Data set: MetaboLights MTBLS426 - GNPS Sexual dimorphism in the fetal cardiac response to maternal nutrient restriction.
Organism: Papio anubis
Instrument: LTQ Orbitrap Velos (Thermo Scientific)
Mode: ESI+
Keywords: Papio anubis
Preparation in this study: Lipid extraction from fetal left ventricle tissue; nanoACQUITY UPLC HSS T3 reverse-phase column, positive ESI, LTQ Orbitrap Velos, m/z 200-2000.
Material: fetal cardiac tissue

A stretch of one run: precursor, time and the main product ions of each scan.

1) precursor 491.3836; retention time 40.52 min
mass: 137.0475 199.1757 252.1831 283.1939 285.1017 311.0910 325.3874 327.0760 345.1352 379.3592 393.3674 404.3334 409.1716 417.8932 431.4877 432.4406 433.6769 435.5119 446.6766 447.4039 461.7382 470.0694 473.4909 474.5472 476.9019 480.4465 483.1071 487.8503
height: 58 43 52 49 45 42 40 90 70 46 55 126 43 136 127 41 115 73 63 45 367 55 999 215 69 114 85 47

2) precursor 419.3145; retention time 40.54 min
mass: 71.0316 113.1327 127.0734 141.1352 148.9864 167.1848 247.3008 261.1655 265.3204 275.0899 275.7350 289.1976 293.2567 307.3411 317.3365 345.3434 353.3848 359.3695 363.2518 377.1779 383.3972 401.4597 402.2717
height: 69 66 473 72 295 32 44 254 30 999 23 172 166 30 22 28 22 45 46 51 50 213 39

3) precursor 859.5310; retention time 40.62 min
mass: 184.1681 283.1305 343.3676 475.2537 503.4628 521.4021 575.5161 599.6403 600.2888 633.6290 652.7551 674.7391 731.8552 753.7570 769.7867 772.7747 787.8420 799.8204 800.7669 823.7726 825.8214 828.5696 841.7170
height: 31 73 55 37 108 27 34 999 23 22 24 122 24 23 28 20 27 79 22 28 28 33 160

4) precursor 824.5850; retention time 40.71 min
mass: 183.9939 433.3216 599.5867 639.6788 641.6513 644.5150 683.6199 684.7953 724.3538 726.9144 736.6394 750.7283 764.5334 765.6080 766.2302 781.6765 788.5571 790.9010 792.7318 806.6320 807.3259
height: 166 73 29 47 137 21 150 24 38 62 22 21 54 978 49 147 49 22 37 999 31

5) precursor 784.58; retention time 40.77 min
mass: 184.0258 184.9684 375.3734 392.3626 518.4724 543.6911 544.4930 599.6620 625.7151 643.6465 661.7474 725.6913 741.6404 766.7034 767.7059
height: 999 48 26 23 28 27 22 116 24 515 48 152 53 777 36

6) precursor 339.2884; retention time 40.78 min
mass: 93.0696 95.0852 97.0647 97.1010 107.0855 109.1009 111.0806 111.1168 121.1011 123.1168 125.0964 125.1323 135.1169 137.1325 139.1118 149.1325 151.1483 153.1262 163.1478 165.1654 167.1437 177.1636 191.1792 209.0815 247.2410 265.2527 304.3076 339.2892
height: 34 188 30 124 59 122 27 65 155 51 33 16 170 16 19 73 20 17 37 15 12 20 18 13 34 57 24 999

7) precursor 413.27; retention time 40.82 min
mass: 125.0107 132.9901 189.0972 191.0621 208.0862 222.1984 225.1644 277.2567 285.3021 295.3005 301.1795 302.2351 308.0192 313.3121 315.2540 323.1291 327.3979 328.1972 342.4243 351.3153 353.3985 357.2871 372.3369 383.9509 395.3164 396.4445 404.2557 405.4087
height: 24 21 32 23 24 21 70 27 43 78 999 107 20 71 61 24 38 23 32 29 117 75 44 33 677 151 21 75

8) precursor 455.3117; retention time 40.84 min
mass: 109.1161 171.0760 184.1338 189.1230 214.0920 225.0628 245.2743 255.2173 273.2668 306.3056 314.2273 315.3363 326.2921 329.3800 348.9808 383.0641 394.6522 396.9107 410.0673 413.4689 420.7538 424.2977 437.4808 438.3922 440.0302 445.9044 446.7306 447.5438
height: 52 157 127 58 154 70 61 59 99 53 64 483 75 352 110 142 137 106 52 138 206 106 999 569 72 53 90 202

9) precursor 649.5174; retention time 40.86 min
mass: 159.1330 169.2094 173.1386 181.1947 184.0896 185.1824 195.1961 199.2102 209.1698 239.2272 251.2872 273.2737 321.3226 339.3659 363.4261 367.3410 455.4324 475.5458 508.3562 551.6018 575.6890 588.9208 589.6899 613.5496 617.6079 627.9752 631.6628 632.7797
height: 132 152 106 97 319 204 96 123 127 109 134 108 102 999 528 210 303 178 237 145 102 165 128 102 104 122 275 120

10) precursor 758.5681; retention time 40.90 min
mass: 184.0217 518.4439 573.6586 617.6962 740.7275
height: 999 48 20 111 531

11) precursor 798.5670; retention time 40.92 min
mass: 183.9962 389.3122 392.3759 407.3455 516.4705 530.3547 540.3602 542.5429 558.4727 569.3732 578.6262 615.6241 618.4705 639.6354 657.6432 698.5975 721.6489 738.6569 739.6464 740.7217 754.7128 762.6658 764.8034 780.6448 781.5963
height: 546 51 97 97 30 23 80 51 218 26 42 81 71 43 122 49 27 48 904 32 22 84 93 999 42

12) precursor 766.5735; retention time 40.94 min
mass: 183.9556 185.0922 186.0325 375.4250 388.2883 406.3457 480.5186 498.4296 500.4620 526.3754 624.6990 625.6520 642.5777 643.6655 668.7199 705.5348 706.8122 707.5707 708.6868 722.7206 723.7025 733.8441 734.5689 748.6517 749.5339
height: 999 44 24 28 20 160 34 34 45 85 45 702 84 24 20 20 32 204 49 29 66 47 107 171 75

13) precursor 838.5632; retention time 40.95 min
mass: 96.0799 120.9663 160.9978 164.0079 184.0731 203.0259 204.0399 210.1122 213.0811 302.8359 316.9374 329.9850 341.3042 361.0649 514.8296 517.9183 564.1577 576.8794 597.0168 612.3630 653.5481 655.4880 655.6149 697.5065 701.5178 779.4830 779.6035
height: 26 31 46 46 999 28 113 27 32 29 30 23 44 29 30 30 29 30 33 42 109 178 91 49 31 32 31

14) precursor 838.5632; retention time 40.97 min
mass: 183.9081 653.6478 655.0664 655.7180 679.6859 696.8018 697.7402 715.6860 719.4152 732.8775 738.4711 740.6318 741.9528 750.6548 761.6994 777.6943 778.6511 779.7170 780.6591 784.7207 794.9348 795.7079 796.7401 802.6504 804.7001 806.6298 820.7100 821.7006
height: 62 999 33 69 68 31 236 105 33 33 42 47 37 50 37 83 194 714 68 79 43 245 33 147 30 86 335 47

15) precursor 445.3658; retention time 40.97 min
mass: 93.0695 95.0852 97.1008 107.0853 109.1009 111.1167 121.1011 123.1168 135.1166 137.1323 139.0753 149.0959 149.1324 151.0753 163.1481 165.0545 165.0909 177.0909 177.1633 181.0856 189.1273 193.0859 203.1070 289.2899 307.2993 399.3609 427.3571 445.3681
height: 80 258 247 162 187 145 143 151 165 73 999 73 203 128 214 442 238 191 83 108 89 187 139 86 220 89 113 441

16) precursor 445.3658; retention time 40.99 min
mass: 139.0441 149.1495 163.1069 165.0749 177.0591 179.0828 193.0354 203.1047 217.1232 219.1541 221.0662 231.0959 233.2134 287.1601 289.2694 305.2148 307.3007 319.1976 333.2882 347.2249 361.3782 375.2850 389.3858 399.4317 403.3481 409.3706 427.3767 429.1598
height: 301 55 54 82 118 74 101 67 147 94 168 111 96 52 995 112 804 95 64 66 66 86 79 96 41 388 999 213

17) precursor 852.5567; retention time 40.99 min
mass: 94.0025 100.0019 116.0405 159.8268 184.0733 186.1996 206.0685 228.0744 266.7666 341.3080 345.2490 350.0116 360.1273 365.7491 424.2535 490.7623 557.5984 623.1541 667.5271 669.4817 711.5188 749.8101 765.4361
height: 49 41 49 66 999 54 61 63 54 74 54 71 60 49 51 54 65 58 102 134 161 61 73

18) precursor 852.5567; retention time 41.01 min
mass: 184.0277 439.4396 505.4656 532.3133 553.1733 562.5439 569.3364 577.6069 600.5549 613.8938 649.8171 667.6078 669.3972 678.6337 711.7654 729.7068 730.6548 747.6595 765.5543 780.4099 792.6064 793.5804 794.6349 809.6038 814.6165 820.7418 834.7395 843.0188
height: 120 58 58 46 49 48 82 65 42 66 106 864 102 59 156 52 45 79 258 62 65 439 95 161 44 98 999 56

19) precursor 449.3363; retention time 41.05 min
mass: 136.9914 142.1442 173.1894 184.0627 221.1868 231.0773 267.1726 287.3344 290.1300 291.2924 308.2790 331.3318 333.7576 334.7796 361.2794 365.2739 368.3817 371.3433 385.6816 389.3028 401.1413 403.3034 407.3237 413.4508 431.4082 432.2136 433.2462 440.4037
height: 48 58 49 63 63 51 82 74 96 62 108 49 81 80 50 48 65 75 51 295 54 66 89 171 999 128 117 75

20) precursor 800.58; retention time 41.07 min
mass: 183.9982 184.9630 392.3664 409.4562 560.4783 617.5873 641.6667 659.7303 682.5784 700.5629 740.7000 741.6371 764.7090 765.7689 766.8093 782.6777 783.7363
height: 568 33 57 22 23 36 34 243 206 25 71 115 98 20 57 999 24

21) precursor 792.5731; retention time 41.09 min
mass: 183.9684 439.4525 607.6998 621.6100 636.5784 651.6008 733.7414 756.8083 758.6568 760.6851 774.6340
height: 279 52 47 59 21 122 23 22 304 32 999

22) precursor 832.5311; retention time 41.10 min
mass: 119.1379 146.9821 184.0731 185.0769 264.2683 283.0192 284.0218 341.3053 466.9221 550.4953 613.4809 647.4974 649.5191
height: 21 35 999 32 51 170 21 56 21 27 31 23 105

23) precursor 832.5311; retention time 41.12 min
mass: 183.9836 283.0258 310.2615 341.4233 439.4015 453.4444 465.4824 508.5925 580.5682 602.6568 626.4575 647.6837 649.6315 666.6080 670.6736 673.7501 691.7476 726.5594 760.3524 773.5878 782.6364 789.7812 796.7417 798.7837 800.0482 800.7488 814.6205 815.8924
height: 213 273 88 330 111 208 524 97 127 85 99 999 181 78 117 198 184 142 82 903 140 133 150 91 113 412 924 85

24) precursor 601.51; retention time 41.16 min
mass: 135.1296 149.1094 193.0413 203.2106 227.1558 263.2611 269.2932 270.2765 271.3258 313.2840 314.3097 315.3114 319.3584 321.3504 341.0769 344.3016 345.3310 369.3317 541.3537 543.5093 545.6556 548.3538 559.4822 583.7051 584.5232 585.6155
height: 32 20 25 58 32 85 47 84 32 489 999 465 54 21 89 44 28 32 34 34 31 29 44 96 138 21

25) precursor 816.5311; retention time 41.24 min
mass: 184.0164 184.9515 198.9614 296.2142 389.2932 392.3562 407.3692 425.5120 464.3879 548.4889 599.6742 631.7114 639.7075 657.7007 674.9051 675.7419 676.5382 742.8184 756.6042 757.7427 762.6269 764.6855 780.6545 782.0591 782.7770 784.6735 798.7155 799.8110
height: 576 50 58 115 72 603 72 47 46 114 73 211 62 85 74 205 54 92 54 277 68 103 191 54 125 102 999 52

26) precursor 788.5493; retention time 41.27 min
mass: 173.0496 184.0009 185.1680 201.1086 324.2364 342.1223 364.3356 390.3886 399.3349 404.3777 502.5643 520.2482 522.3486 524.4391 536.5343 548.4552 582.4393 603.6733 607.7212 646.5970 647.5943 664.6390 729.6950 730.7631 745.7333 756.6772 770.6965 771.7812
height: 27 999 50 26 27 43 346 60 289 24 26 28 52 32 133 35 135 481 28 26 381 29 247 26 31 66 491 59

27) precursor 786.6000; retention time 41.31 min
mass: 184.0264 184.9784 502.4182 518.3865 520.5868 546.5288 601.6891 627.7474 645.6130 663.6747 688.7262 727.6515 728.6453 743.7018 768.7188 769.6625 777.2847
height: 999 52 21 35 49 24 157 30 105 21 28 28 40 75 369 24 28

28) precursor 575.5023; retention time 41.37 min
mass: 121.0733 133.0428 135.0293 137.0897 147.0550 149.1184 151.1294 161.0794 163.0736 165.1301 175.2174 177.1306 189.1529 221.2022 237.2838 239.2646 245.2007 249.2336 263.2241 264.1864 265.2953 301.3559 313.3567 319.3168 339.3810 517.4976 519.5657 557.5701
height: 85 74 158 138 134 199 78 179 166 70 140 94 98 93 156 577 305 101 999 117 155 120 202 986 82 83 130 128

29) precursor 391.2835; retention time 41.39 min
mass: 71.0587 113.0791 148.9615 166.9929 261.0560 279.1704
height: 108 252 999 204 155 984

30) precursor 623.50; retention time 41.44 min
mass: 91.0540 93.0694 95.0852 97.1014 105.0696 107.0852 109.1009 117.0696 119.0852 121.1006 123.1168 129.0693 131.0854 133.1010 135.1169 137.1323 143.0855 145.1013 147.1170 157.1011 159.1165 171.1167 173.1327 184.0733 201.1645 239.2364 313.2737 623.5026
height: 96 68 117 23 61 46 79 63 100 56 36 36 100 71 42 23 33 57 30 44 52 30 29 23 45 76 74 999

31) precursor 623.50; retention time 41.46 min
mass: 128.0610 129.0296 143.1126 145.1171 147.0555 157.1210 169.0629 172.9501 183.1299 197.2379 199.1873 211.1548 213.1768 237.1145 253.3041 297.2849 311.2789 313.3297 337.3228 339.3672 367.3974 533.6099 547.4641 563.6089 564.9957 567.4674 605.5931 606.6378
height: 113 108 101 137 101 109 112 92 123 157 164 115 97 151 130 117 109 999 486 271 301 319 82 136 79 86 167 128

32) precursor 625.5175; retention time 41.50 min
mass: 91.0539 93.0696 95.0853 97.1010 105.0698 107.0855 109.1010 111.1165 117.0697 119.0855 121.1011 123.1166 131.0855 133.1013 135.1168 145.1012 147.1170 149.1323 157.1016 159.1171 161.1327 163.1479 201.1635 203.1794 265.2523 269.2268 339.2893 625.5195
height: 290 304 524 179 259 190 330 67 175 342 343 171 214 290 254 125 156 155 98 82 70 96 71 238 159 81 999 842

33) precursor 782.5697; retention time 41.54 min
mass: 184.0001 184.9129 391.2457 392.4286 542.4256 597.5646 599.6064 641.6348 694.6428 722.6873 723.6326 724.6548 739.6791 748.6684 764.6400
height: 999 24 25 22 61 25 139 307 31 74 740 30 32 37 734

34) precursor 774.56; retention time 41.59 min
mass: 183.9913 339.3775 414.4068 518.3808 534.4628 633.5901 634.5848 714.6394 715.6483 731.6051 738.7548 740.7058 756.6041 757.2953
height: 999 34 21 23 98 151 23 21 22 33 33 105 533 30

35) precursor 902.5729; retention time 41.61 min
mass: 287.0065 412.2409 469.4437 625.5508 639.5973 647.4195 661.7749 685.8073 717.9432 728.7668 741.5790 761.8498 781.9370 782.6955 807.6143 809.1981 815.7712 816.7131 817.6899 818.7112 828.9496 842.6237 844.1378 844.8248 870.7476 884.7419 885.8409 894.2227
height: 999 74 62 107 136 149 74 64 62 63 102 117 83 175 74 62 66 107 143 113 123 252 91 125 68 327 112 65

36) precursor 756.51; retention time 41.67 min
mass: 184.0319 364.3670 375.3177 500.4954 516.4389 573.6888 615.5977 682.6868 697.6332 698.6716 713.4816 720.5661 722.7558 724.1403 738.6464
height: 999 49 24 63 107 65 322 26 427 23 61 33 45 23 256

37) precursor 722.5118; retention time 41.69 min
mass: 267.2230 359.2560 364.2616 482.3513 581.5484 598.6588 679.5629 704.6224 705.6270
height: 61 425 999 34 237 32 24 200 32

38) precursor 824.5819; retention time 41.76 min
mass: 184.0755 392.4339 558.4861 584.4739 641.7482 668.6437 683.7420 763.7166 765.1566 765.7724 781.7515 791.0574 792.7651 806.7988
height: 197 25 32 20 172 29 65 20 172 999 31 21 24 478

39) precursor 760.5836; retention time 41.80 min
mass: 184.0348 184.9917 520.4389 522.5374 619.5756 637.6060 717.7040 742.7247
height: 999 35 143 27 75 23 54 440

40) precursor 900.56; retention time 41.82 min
mass: 313.2933 337.2114 481.2492 550.6271 579.5300 601.5614 616.0173 623.6119 640.5027 648.6055 715.6993 718.0034 722.5001 729.6017 759.6016 798.6495 809.3824 813.4951 816.6865 822.4908 840.7550 841.6308 844.5845 845.9525 862.6660 868.6863 882.6221 883.7834
height: 159 156 184 163 194 282 425 268 142 222 285 263 197 150 313 293 175 140 267 226 354 373 168 156 217 264 999 485

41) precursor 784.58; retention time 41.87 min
mass: 184.0173 185.0707 375.3286 392.4392 424.4052 502.4077 516.3597 599.6282 601.6101 643.7576 661.6871 686.6396 724.8655 725.7737 766.7832
height: 999 23 26 23 24 26 31 171 30 107 20 21 27 86 491

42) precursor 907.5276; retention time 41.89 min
mass: 203.0524 265.0094 283.0190 284.0224 339.2892 625.5176 647.4994 665.5100
height: 25 40 999 34 66 104 136 22

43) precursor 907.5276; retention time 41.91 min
mass: 282.9977 551.4022 625.6067 645.6246 646.6289 647.6279 648.3970 665.7645 889.6509
height: 192 21 113 31 37 999 63 42 66

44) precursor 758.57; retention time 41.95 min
mass: 183.9947 518.4756 573.6553 617.6007 699.6460 740.6689
height: 999 40 32 124 22 244

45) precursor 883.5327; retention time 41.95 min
mass: 95.0850 109.1011 143.0857 157.1005 184.0729 185.1323 187.1461 197.1316 199.1474 203.0530 204.8041 213.1650 225.1647 239.1791 269.2262 283.0191 283.2404 284.0225 285.0247 293.2262 311.2370 313.2733 367.2615 385.2726 601.5165 623.5020 641.5175 685.5040
height: 41 33 27 45 93 31 40 32 34 33 31 40 37 32 65 999 51 74 39 226 380 588 546 88 189 508 77 28

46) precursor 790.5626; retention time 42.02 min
mass: 184.0015 430.3759 522.4081 524.4205 550.5267 604.9780 605.7535 648.6910 649.6028 650.7637 690.6337 730.8673 731.6533 747.7317 758.7346 772.6512 773.8021
height: 489 30 30 30 28 30 999 26 247 32 35 42 52 45 26 335 32

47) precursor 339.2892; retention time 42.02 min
mass: 93.0695 95.0853 97.0647 97.1009 107.0852 109.1009 111.0806 111.1166 121.1010 123.1167 125.0958 125.8750 135.1168 137.1323 139.1118 149.1325 151.1477 153.1147 153.1261 163.1481 165.1632 167.1416 177.1627 201.8283 205.1942 247.2424 265.2529 339.2892
height: 178 492 86 360 193 351 87 148 390 137 60 24 358 47 52 188 42 19 46 91 44 25 28 19 28 62 49 999

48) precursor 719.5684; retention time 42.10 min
mass: 183.9496 465.3762 480.2673 578.5418 595.5526 621.5872 622.6308 701.6254 702.6591
height: 251 999 35 26 27 22 20 278 38

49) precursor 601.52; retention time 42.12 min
mass: 135.0390 147.0108 149.1108 159.1673 163.1254 171.1888 175.1071 177.1243 245.2701 247.2822 249.2020 265.2405 269.1565 303.3217 311.3599 313.2872 314.3051 315.3238 319.3183 321.3698 335.2954 339.3163 527.6517 543.4950 545.5424 565.4838 583.5507 584.5069
height: 96 83 76 65 62 99 93 78 125 75 70 665 106 82 67 477 999 494 506 204 64 137 212 62 113 64 147 180

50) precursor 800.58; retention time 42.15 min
mass: 183.9997 392.3695 409.4144 532.4203 617.6331 641.6514 659.6567 700.5665 739.6458 740.7380 741.6799 764.7108 766.6367 782.6729 783.7554
height: 548 46 27 36 27 86 164 35 24 24 40 116 82 999 35

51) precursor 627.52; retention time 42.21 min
mass: 157.0435 172.1616 201.1447 203.1712 204.1466 269.2926 270.3085 271.3081 338.3280 339.3434 340.3307 341.3155 342.3948 343.3275 344.3203 394.3892 395.3905 569.5496 609.6339
height: 24 22 32 56 35 70 65 62 27 569 999 897 21 31 26 27 25 24 48
